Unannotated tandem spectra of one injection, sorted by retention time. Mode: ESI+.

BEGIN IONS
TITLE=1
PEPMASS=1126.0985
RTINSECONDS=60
205.097 999
188.072 868
922.013 333
206.100 244
923.008 83
189.075 73
207.098 65
160.079 56
190.077 56
744.513 51
146.055 48
227.074 47
867.144 46
547.216 45
154.201 43
145.096 42
144.084 41
159.091 41
205.017 37
END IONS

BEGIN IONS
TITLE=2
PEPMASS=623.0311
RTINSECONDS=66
623.034 999
540.005 983
477.991 693
558.009 500
411.985 321
455.991 321
475.998 312
329.959 281
373.966 262
393.975 253
494.994 247
351.955 237
176.968 222
415.971 219
118.005 209
535.758 194
493.955 190
540.115 190
541.003 190
287.949 187
268.922 184
191.962 181
END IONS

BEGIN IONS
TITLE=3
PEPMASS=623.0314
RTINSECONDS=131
540.002 999
623.032 791
477.988 562
393.968 419
243.945 380
415.980 380
475.995 319
558.010 283
601.704 272
271.969 226
552.768 226
197.946 222
331.964 222
304.818 204
416.963 204
192.076 200
418.979 197
125.997 193
271.939 193
353.949 193
394.985 193
475.063 186
END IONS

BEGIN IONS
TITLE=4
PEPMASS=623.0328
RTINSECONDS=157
540.007 999
623.031 821
558.021 682
329.954 482
475.996 470
393.968 378
136.065 347
455.988 332
477.988 328
125.992 270
243.940 262
331.949 258
191.959 251
496.871 247
342.988 243
349.970 239
499.191 235
384.967 227
478.983 216
619.559 216
281.916 208
287.949 208
END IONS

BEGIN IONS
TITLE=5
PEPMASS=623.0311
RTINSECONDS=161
540.007 999
455.983 565
288.934 511
475.993 451
558.020 430
477.993 394
623.029 390
478.969 346
331.956 343
541.017 326
619.361 269
291.929 259
453.371 242
245.936 232
414.989 232
298.967 222
119.040 219
301.188 215
136.058 209
183.081 209
214.121 209
393.961 205
END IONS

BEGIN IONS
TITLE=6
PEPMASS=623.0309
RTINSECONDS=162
623.030 999
540.005 970
455.985 536
477.985 401
415.988 398
475.985 386
220.997 259
618.466 259
558.011 255
126.059 248
291.949 248
354.693 241
587.883 241
116.085 237
394.989 237
439.212 230
494.273 226
309.948 222
456.993 222
498.014 222
183.146 219
232.087 219
END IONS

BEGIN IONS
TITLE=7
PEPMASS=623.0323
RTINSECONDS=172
623.033 999
540.004 689
475.992 396
541.016 357
558.009 338
415.968 259
413.983 248
477.995 235
393.979 230
257.165 217
333.955 190
187.106 188
127.088 185
287.979 182
189.068 172
350.952 172
382.697 172
322.189 166
416.971 166
165.105 164
269.936 164
284.126 164
END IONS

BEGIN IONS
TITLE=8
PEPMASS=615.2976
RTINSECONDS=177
286.141 999
171.075 198
581.692 196
383.192 172
558.273 164
382.047 154
410.173 148
440.213 148
557.770 144
325.154 138
384.192 136
575.252 136
447.961 132
188.126 130
247.128 122
269.134 122
452.178 122
514.265 122
155.089 118
439.882 118
86.061 116
545.863 116
END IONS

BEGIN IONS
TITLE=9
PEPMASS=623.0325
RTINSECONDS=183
623.031 999
540.005 898
558.010 400
476.002 303
477.986 292
189.093 263
81.037 256
331.946 245
248.919 242
455.724 242
155.089 238
236.829 231
329.953 231
315.163 227
329.928 227
618.145 224
156.083 220
300.124 220
221.112 216
395.961 216
566.225 216
188.094 213
END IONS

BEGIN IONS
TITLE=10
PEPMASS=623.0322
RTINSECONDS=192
540.006 999
623.031 804
393.969 662
455.989 451
477.989 430
289.943 426
184.170 394
331.949 382
541.004 366
558.018 366
205.980 357
457.989 345
380.111 341
541.022 337
200.151 329
475.994 321
373.962 309
171.078 304
201.069 296
139.078 276
350.654 276
253.057 268
END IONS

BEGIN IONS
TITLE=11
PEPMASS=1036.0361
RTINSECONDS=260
943.990 999
944.990 324
115.038 320
116.042 187
1032.494 175
992.295 163
511.219 161
416.180 139
168.067 137
301.175 137
204.090 132
688.928 132
922.015 132
115.091 127
941.924 127
544.842 125
721.336 122
690.233 120
944.104 118
978.393 118
366.137 115
513.297 108
END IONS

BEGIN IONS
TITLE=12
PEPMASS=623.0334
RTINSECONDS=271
623.025 999
540.003 486
558.015 359
415.284 339
455.989 326
393.969 274
541.013 262
477.993 259
478.977 212
413.986 199
366.896 177
248.925 174
602.009 174
299.173 169
476.004 164
411.977 149
435.217 149
414.950 145
292.938 142
455.083 142
482.177 142
265.948 140
END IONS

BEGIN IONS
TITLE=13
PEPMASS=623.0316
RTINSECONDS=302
623.033 999
540.007 593
558.011 362
477.992 276
331.950 237
595.863 218
413.975 208
289.966 198
475.998 193
207.143 177
269.937 172
393.969 172
621.476 172
290.006 169
325.136 169
478.048 169
450.338 166
621.173 166
157.085 161
435.192 161
192.078 159
559.072 159
END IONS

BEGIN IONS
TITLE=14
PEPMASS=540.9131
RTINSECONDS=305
379.033 999
210.067 862
354.946 808
381.033 802
352.949 518
540.911 514
538.916 427
153.002 377
202.953 321
382.035 258
353.945 245
355.951 206
154.009 182
461.927 182
200.956 178
380.035 173
209.062 152
272.116 152
268.039 143
442.935 143
480.973 141
446.944 130
END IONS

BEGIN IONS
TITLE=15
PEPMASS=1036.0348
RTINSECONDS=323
943.996 999
115.038 305
944.984 225
591.334 157
941.308 150
277.140 147
310.134 140
788.776 132
402.383 130
115.055 125
426.988 125
233.117 117
682.561 117
871.064 117
944.093 115
413.261 112
425.166 112
453.041 107
469.184 107
829.977 107
250.851 105
595.494 105
END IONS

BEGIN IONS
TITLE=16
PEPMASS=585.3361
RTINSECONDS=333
216.122 999
371.215 824
123.120 773
202.109 591
585.340 449
372.224 263
373.209 242
486.736 217
324.216 202
469.206 195
325.222 193
149.137 163
241.196 163
349.007 163
145.049 154
115.040 145
316.827 143
354.944 143
132.029 140
176.092 140
144.142 136
124.122 131
END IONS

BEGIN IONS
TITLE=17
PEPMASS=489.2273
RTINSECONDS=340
105.072 999
156.115 179
199.028 165
409.162 157
106.076 153
129.101 145
144.995 138
102.097 136
249.113 136
100.114 131
186.964 131
320.059 131
101.033 129
121.105 129
257.121 124
121.063 112
159.087 112
297.217 112
357.285 110
340.101 107
168.110 98
123.113 95
END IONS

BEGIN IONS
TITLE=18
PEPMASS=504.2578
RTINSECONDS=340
409.161 999
410.167 322
411.168 148
115.034 65
125.008 58
122.072 54
475.176 49
145.081 48
375.190 48
378.110 45
116.080 45
119.068 43
415.143 43
105.071 41
121.070 41
222.898 41
215.112 40
119.090 39
149.076 38
319.881 38
339.218 38
413.258 38
END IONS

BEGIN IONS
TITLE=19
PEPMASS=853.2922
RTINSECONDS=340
409.161 999
807.994 171
808.044 143
121.068 140
463.103 119
410.163 106
467.124 106
97.043 101
613.321 101
243.176 97
328.705 95
502.987 95
489.147 94
594.636 92
197.081 86
409.038 84
678.864 84
388.176 82
529.698 82
429.168 81
756.882 79
238.868 75
END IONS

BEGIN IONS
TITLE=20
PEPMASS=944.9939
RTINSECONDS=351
373.186 999
136.096 871
453.204 858
175.033 820
225.935 820
944.996 794
343.146 755
582.982 717
544.601 705
325.122 679
453.176 666
227.132 628
254.177 615
889.038 602
511.326 589
679.568 589
291.291 576
363.216 576
513.067 576
518.000 576
469.154 563
513.193 563
END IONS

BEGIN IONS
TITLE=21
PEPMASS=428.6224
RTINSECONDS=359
133.067 999
134.070 176
334.878 118
297.029 104
151.078 99
184.113 98
202.104 95
105.075 93
210.138 87
297.139 87
129.055 85
255.123 83
264.915 80
279.006 79
119.049 77
408.262 77
171.009 76
371.189 74
112.079 71
210.086 71
249.044 71
225.153 70
END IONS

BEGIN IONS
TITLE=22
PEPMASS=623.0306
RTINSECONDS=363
623.036 999
477.988 603
540.008 474
453.186 410
475.990 393
413.975 366
558.011 339
351.959 308
352.951 257
120.090 230
550.301 217
178.928 210
155.119 207
477.002 196
312.125 193
352.052 193
401.057 193
233.883 190
580.035 190
214.098 186
477.041 186
124.001 183
END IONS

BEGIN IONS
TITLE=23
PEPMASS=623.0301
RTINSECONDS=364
623.031 999
540.000 965
558.020 893
331.953 569
453.186 530
393.965 519
308.222 463
351.944 424
541.020 402
203.095 374
336.963 357
152.975 352
309.952 346
408.305 346
621.403 346
289.949 340
527.107 340
306.768 324
399.176 324
408.238 312
353.964 307
131.024 290
END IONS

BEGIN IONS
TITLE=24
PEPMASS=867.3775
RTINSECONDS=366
453.167 999
454.170 256
437.192 149
455.169 129
401.658 39
394.057 31
246.092 30
END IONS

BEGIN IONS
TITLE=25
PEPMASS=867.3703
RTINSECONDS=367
453.167 999
454.169 283
437.193 157
455.169 84
456.174 53
101.071 34
438.196 32
179.104 30
END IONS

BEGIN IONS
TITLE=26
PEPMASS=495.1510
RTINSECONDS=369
437.193 999
438.196 239
249.189 233
266.130 176
303.119 176
437.335 157
342.241 143
123.116 136
427.235 124
314.881 122
135.084 120
173.145 120
122.091 109
132.990 109
346.890 109
370.175 109
394.089 107
312.157 103
330.893 103
379.178 101
411.163 97
437.264 94
END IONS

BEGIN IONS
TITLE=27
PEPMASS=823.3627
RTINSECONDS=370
437.191 999
438.193 248
437.251 123
439.198 106
157.098 103
183.154 102
151.007 90
409.162 83
169.018 82
603.266 82
755.160 82
110.074 79
202.119 76
407.186 76
533.001 76
190.967 63
264.268 63
474.214 63
589.514 62
451.165 61
462.269 61
729.034 61
END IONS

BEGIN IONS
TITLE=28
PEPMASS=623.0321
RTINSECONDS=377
540.004 999
623.029 781
558.018 609
289.947 319
311.125 319
477.982 316
354.016 297
145.998 282
333.934 259
287.953 255
541.000 252
249.048 248
413.968 248
164.988 237
455.990 237
505.075 237
478.998 233
285.952 222
526.423 222
353.952 218
212.919 214
430.033 214
END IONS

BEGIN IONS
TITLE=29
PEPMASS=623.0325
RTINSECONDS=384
539.999 999
623.029 547
413.983 263
477.987 254
602.017 244
185.952 199
246.997 199
97.106 196
350.949 196
310.001 189
440.846 189
583.088 189
620.035 186
333.015 183
193.118 180
351.183 177
357.049 177
457.979 177
388.125 174
291.990 171
328.013 171
247.979 168
END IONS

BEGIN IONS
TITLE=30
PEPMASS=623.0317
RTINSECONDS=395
623.026 999
393.965 514
540.001 508
558.013 441
477.994 265
208.229 197
480.481 188
333.949 179
184.078 173
457.653 173
420.148 170
249.990 167
353.953 167
98.982 165
329.990 165
164.957 162
286.137 162
296.803 159
531.603 153
290.932 150
479.058 147
350.197 144
END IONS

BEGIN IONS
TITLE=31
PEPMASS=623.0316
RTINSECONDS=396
540.004 999
623.037 745
477.986 480
475.996 429
393.974 312
357.255 285
322.207 281
280.103 262
167.943 258
333.941 258
492.253 246
541.009 246
247.935 242
323.279 238
254.108 230
289.944 230
331.942 230
566.305 230
294.912 226
309.966 226
276.013 223
353.972 223
END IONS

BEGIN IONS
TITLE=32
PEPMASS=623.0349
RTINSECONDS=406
540.002 999
623.033 844
475.994 812
264.840 522
455.991 503
231.905 490
393.976 483
337.218 458
541.006 445
413.990 419
621.223 419
477.996 412
332.932 387
262.091 374
620.369 374
115.040 367
221.168 367
296.310 367
313.116 367
347.175 367
253.136 361
266.889 361
END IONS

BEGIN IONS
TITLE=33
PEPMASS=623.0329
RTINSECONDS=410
477.982 999
540.008 666
329.964 647
621.426 628
351.954 583
558.017 577
415.965 538
560.017 480
265.945 442
393.961 429
539.958 416
428.966 410
542.000 397
621.367 391
257.286 378
571.140 378
156.138 365
184.075 359
455.989 346
164.927 340
205.046 340
289.201 340
END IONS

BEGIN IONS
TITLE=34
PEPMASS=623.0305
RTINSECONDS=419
540.008 999
477.987 746
623.030 659
413.983 489
558.013 431
341.308 394
283.016 390
569.313 315
353.956 286
621.372 282
195.126 278
167.981 273
233.224 269
387.197 265
541.016 265
354.956 261
447.163 257
384.188 253
185.039 245
287.150 245
461.266 240
166.088 236
END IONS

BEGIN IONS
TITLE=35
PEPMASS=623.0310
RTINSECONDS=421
623.026 999
540.007 667
393.974 383
558.013 373
283.018 339
541.012 287
123.115 239
477.981 239
125.996 233
204.972 229
369.261 219
173.126 216
523.330 216
166.100 212
331.958 212
194.156 209
529.995 209
191.961 202
568.033 198
584.043 198
264.262 192
349.959 192
END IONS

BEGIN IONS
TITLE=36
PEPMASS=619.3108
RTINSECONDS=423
619.316 999
477.992 645
540.003 583
184.073 349
558.019 318
193.083 314
267.939 310
443.250 300
571.031 287
290.920 279
321.233 274
537.877 274
315.139 270
256.000 261
413.982 256
461.264 256
310.943 248
414.945 248
283.976 234
339.148 234
457.963 230
275.033 225
END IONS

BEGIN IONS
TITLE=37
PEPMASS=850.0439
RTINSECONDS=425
807.997 999
184.075 297
98.988 204
397.284 175
369.242 163
226.118 157
146.031 150
447.807 147
575.510 147
619.209 142
185.076 139
315.178 139
613.317 137
725.550 137
760.869 137
757.003 134
676.986 132
739.419 129
221.130 126
408.190 126
809.006 126
341.301 124
END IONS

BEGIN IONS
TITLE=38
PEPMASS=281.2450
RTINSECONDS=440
149.024 999
150.027 341
121.028 298
108.081 137
93.073 122
151.030 122
95.087 102
93.034 93
223.091 88
193.088 83
183.033 81
118.919 79
109.036 72
207.132 70
150.921 68
201.043 68
190.997 66
240.274 59
136.936 57
END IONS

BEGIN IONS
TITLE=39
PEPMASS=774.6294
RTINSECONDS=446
184.074 999
185.075 260
574.546 103
755.636 84
104.107 82
772.615 82
449.356 79
186.076 78
214.232 77
188.959 76
167.147 74
86.099 73
695.990 69
459.274 68
242.281 67
546.370 67
693.994 67
510.383 63
335.359 58
772.471 58
366.139 56
409.182 56
END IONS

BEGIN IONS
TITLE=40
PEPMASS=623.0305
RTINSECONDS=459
540.007 999
623.028 660
475.984 572
621.420 537
331.953 467
620.446 461
140.073 397
170.967 386
116.072 362
248.875 362
313.954 362
604.443 356
303.186 345
477.994 345
414.968 339
206.966 327
238.751 327
331.225 327
386.216 327
269.930 321
120.079 315
291.929 315
END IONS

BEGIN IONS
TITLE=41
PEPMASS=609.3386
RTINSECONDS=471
609.339 999
184.073 192
155.106 190
181.169 132
306.869 128
164.932 118
515.385 114
188.096 111
311.252 107
95.087 106
109.099 104
467.368 102
189.115 97
290.017 97
453.042 97
492.812 97
469.374 93
166.978 91
283.296 91
565.138 91
352.153 90
327.197 86
END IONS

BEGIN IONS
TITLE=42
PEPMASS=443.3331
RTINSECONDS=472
443.333 999
342.204 187
207.137 149
283.270 140
284.268 133
151.090 131
340.317 129
166.101 126
271.166 124
186.114 120
441.327 120
386.209 117
441.408 117
142.949 115
282.316 113
342.318 110
301.289 106
185.074 104
340.365 104
203.044 101
263.277 101
331.215 101
END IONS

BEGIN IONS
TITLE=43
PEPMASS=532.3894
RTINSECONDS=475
532.388 999
151.070 241
415.252 217
489.305 189
292.150 185
300.168 178
290.206 171
496.211 171
499.231 171
353.295 157
463.193 157
498.228 157
499.920 157
115.087 154
472.316 154
344.233 147
410.329 147
285.132 136
407.323 129
416.858 129
391.335 126
413.286 115
END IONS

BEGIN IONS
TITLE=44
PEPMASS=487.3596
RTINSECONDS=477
487.359 999
110.076 94
258.167 86
451.165 85
467.364 82
99.081 81
230.138 78
134.019 77
400.746 72
249.170 71
310.323 71
321.234 69
367.220 68
169.042 60
382.938 60
485.304 60
266.279 58
466.236 58
125.001 57
247.085 55
372.155 55
395.147 55
END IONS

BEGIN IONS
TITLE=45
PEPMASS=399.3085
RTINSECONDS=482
399.305 999
397.704 158
130.063 144
135.117 140
143.013 127
95.087 121
209.948 114
163.147 100
125.001 90
296.296 85
196.130 81
337.258 81
280.260 77
346.332 77
264.233 75
395.270 65
316.754 60
295.172 56
397.383 54
END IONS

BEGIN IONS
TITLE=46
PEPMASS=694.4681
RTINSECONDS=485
184.072 999
155.109 110
692.462 107
413.294 105
270.324 100
192.134 94
104.050 92
353.254 85
381.353 85
506.390 85
553.465 80
314.959 76
469.921 76
466.356 72
288.975 67
551.535 67
691.463 67
241.147 66
563.093 66
185.992 61
525.379 61
638.479 59
END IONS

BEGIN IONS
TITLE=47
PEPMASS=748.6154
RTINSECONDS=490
184.074 999
185.080 159
605.552 138
321.209 94
621.466 94
107.083 91
229.195 91
683.414 91
151.149 88
267.207 83
606.558 83
161.090 80
498.295 80
510.401 77
361.287 76
175.146 74
357.210 74
703.441 74
332.287 73
477.336 73
605.686 73
647.573 71
END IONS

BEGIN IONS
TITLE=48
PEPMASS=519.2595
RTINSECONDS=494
519.258 999
357.165 125
145.187 123
513.738 121
233.084 117
175.017 113
184.070 113
364.164 106
174.040 104
474.318 102
224.873 100
252.084 100
307.106 100
401.435 100
505.245 100
163.071 98
172.105 94
361.264 89
123.939 87
257.979 87
363.170 87
176.039 85
END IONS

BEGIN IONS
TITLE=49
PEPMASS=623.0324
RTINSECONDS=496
623.032 999
540.007 657
393.968 392
312.927 297
148.000 292
621.455 288
191.058 279
415.975 279
541.997 279
141.099 274
233.084 274
270.315 274
95.089 266
608.570 266
621.346 261
365.143 257
188.926 252
184.078 248
475.989 248
155.007 243
363.171 238
167.045 234
END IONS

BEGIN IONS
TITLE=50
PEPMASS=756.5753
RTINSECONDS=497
184.074 999
337.271 217
285.109 150
497.294 131
411.220 112
145.849 109
247.256 109
164.014 100
181.086 100
139.146 98
526.217 98
308.283 97
96.088 95
339.283 95
551.502 95
365.318 94
242.884 92
569.816 92
339.053 89
495.423 89
146.993 87
177.066 87
END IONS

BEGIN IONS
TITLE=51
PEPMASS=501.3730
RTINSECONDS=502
501.374 999
136.053 330
255.939 150
498.276 148
123.115 130
98.105 126
162.065 113
147.054 109
110.076 107
184.072 106
292.938 106
445.248 102
269.004 98
461.255 91
443.278 87
499.287 87
458.277 85
406.797 83
206.086 78
115.029 70
222.889 70
276.951 70
END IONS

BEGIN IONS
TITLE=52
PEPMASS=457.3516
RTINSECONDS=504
457.351 999
438.340 160
146.101 120
313.218 120
125.005 115
95.087 105
194.156 105
144.087 103
130.067 102
440.350 102
454.346 95
261.149 93
455.418 93
63.988 90
181.104 88
48.010 87
200.993 87
441.322 87
154.068 83
392.334 78
421.326 75
167.027 73
END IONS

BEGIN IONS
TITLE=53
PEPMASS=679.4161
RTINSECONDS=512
184.075 999
679.418 799
185.078 178
353.263 141
97.891 109
138.060 104
226.073 103
206.897 99
562.522 98
99.085 96
280.196 96
672.982 95
269.160 93
368.337 93
677.042 93
301.171 90
343.179 90
344.108 90
325.183 88
370.324 85
521.308 85
315.230 83
END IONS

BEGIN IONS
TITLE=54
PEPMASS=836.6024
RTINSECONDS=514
184.074 999
185.078 200
666.475 151
836.597 142
233.112 124
57.031 116
718.500 109
185.123 104
217.154 99
652.625 98
818.594 98
211.150 94
574.428 93
654.592 93
516.974 91
509.934 89
187.078 88
247.260 88
173.121 86
783.588 86
343.338 85
679.464 83
END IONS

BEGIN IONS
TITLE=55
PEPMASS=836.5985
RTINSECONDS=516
184.075 999
652.594 133
678.486 106
836.608 98
183.981 97
779.609 91
385.400 90
363.288 88
642.383 83
56.061 77
452.158 77
646.713 75
732.166 73
780.614 73
803.483 73
718.519 71
146.981 69
577.507 69
165.865 68
186.082 68
457.219 67
725.565 65
END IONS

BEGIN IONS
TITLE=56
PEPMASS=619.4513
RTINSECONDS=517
175.133 999
603.544 801
117.093 655
287.126 560
456.378 560
477.362 508
616.540 491
336.280 482
208.889 474
233.178 474
481.091 474
339.199 456
349.249 456
184.075 448
458.044 439
616.461 439
616.585 439
617.597 439
317.908 431
479.362 422
617.515 413
354.274 405
END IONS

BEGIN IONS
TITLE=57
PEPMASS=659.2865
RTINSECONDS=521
659.283 999
184.073 218
136.066 167
335.250 122
157.096 117
502.488 115
579.188 115
649.309 111
335.417 109
515.448 109
189.925 107
499.169 107
185.091 103
341.264 101
371.154 101
496.273 101
599.396 101
144.068 99
140.064 97
167.042 97
559.086 95
284.291 93
END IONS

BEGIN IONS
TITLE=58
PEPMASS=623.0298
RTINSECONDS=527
623.032 999
540.009 777
521.304 764
539.323 419
95.087 413
456.015 413
97.106 395
413.988 395
173.019 388
127.063 382
188.004 370
246.051 370
231.155 339
477.986 339
621.502 333
351.955 327
424.281 327
177.111 321
416.955 321
540.272 321
274.104 314
391.972 314
END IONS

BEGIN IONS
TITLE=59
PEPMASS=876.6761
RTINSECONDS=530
184.075 999
874.658 311
474.201 181
689.637 172
690.647 172
397.359 170
876.675 170
81.073 165
588.462 163
314.853 160
125.014 153
369.062 146
311.315 135
451.228 132
283.992 130
85.103 128
222.177 128
401.116 125
211.130 118
690.586 118
874.612 116
285.230 114
END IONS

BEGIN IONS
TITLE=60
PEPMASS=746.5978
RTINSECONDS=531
184.075 999
185.076 196
605.548 187
601.508 121
606.558 70
744.535 55
171.868 50
125.887 49
746.590 48
199.170 46
684.490 46
125.001 46
224.900 46
601.544 46
652.468 43
744.606 43
602.519 41
308.878 40
709.564 40
149.134 40
578.532 39
565.893 38
END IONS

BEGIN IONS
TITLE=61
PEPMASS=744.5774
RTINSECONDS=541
184.074 999
601.520 185
605.554 160
589.480 103
504.339 89
602.521 77
306.281 64
303.141 61
104.114 59
359.295 59
335.258 58
507.408 58
79.054 56
173.022 56
337.269 56
155.850 54
215.165 54
327.182 54
377.291 53
131.090 52
135.114 52
742.560 51
END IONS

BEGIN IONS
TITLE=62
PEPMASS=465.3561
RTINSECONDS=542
199.052 999
270.313 719
163.013 625
138.144 607
133.086 588
274.924 570
195.101 560
465.350 523
242.290 504
427.267 495
153.048 476
283.262 476
85.099 467
259.091 458
262.284 448
279.199 439
381.294 439
250.140 430
340.309 430
439.437 430
444.372 411
214.249 401
END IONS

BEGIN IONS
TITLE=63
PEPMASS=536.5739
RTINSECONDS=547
536.575 999
282.278 232
266.284 189
133.086 125
324.326 122
280.263 115
302.304 106
131.174 104
433.204 98
299.304 97
397.368 89
107.089 86
226.097 86
283.281 84
503.461 78
281.296 76
175.143 75
264.265 75
522.527 75
532.804 75
172.173 73
534.576 72
END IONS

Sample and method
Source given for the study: Homo sapiens
Mass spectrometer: maXis
Preparation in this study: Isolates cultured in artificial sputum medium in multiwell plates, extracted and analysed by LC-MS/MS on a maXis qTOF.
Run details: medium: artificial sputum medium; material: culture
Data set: CF Strains ASM Media
Keywords: Cystic Fibrosis, isolates, pathogen
Accession: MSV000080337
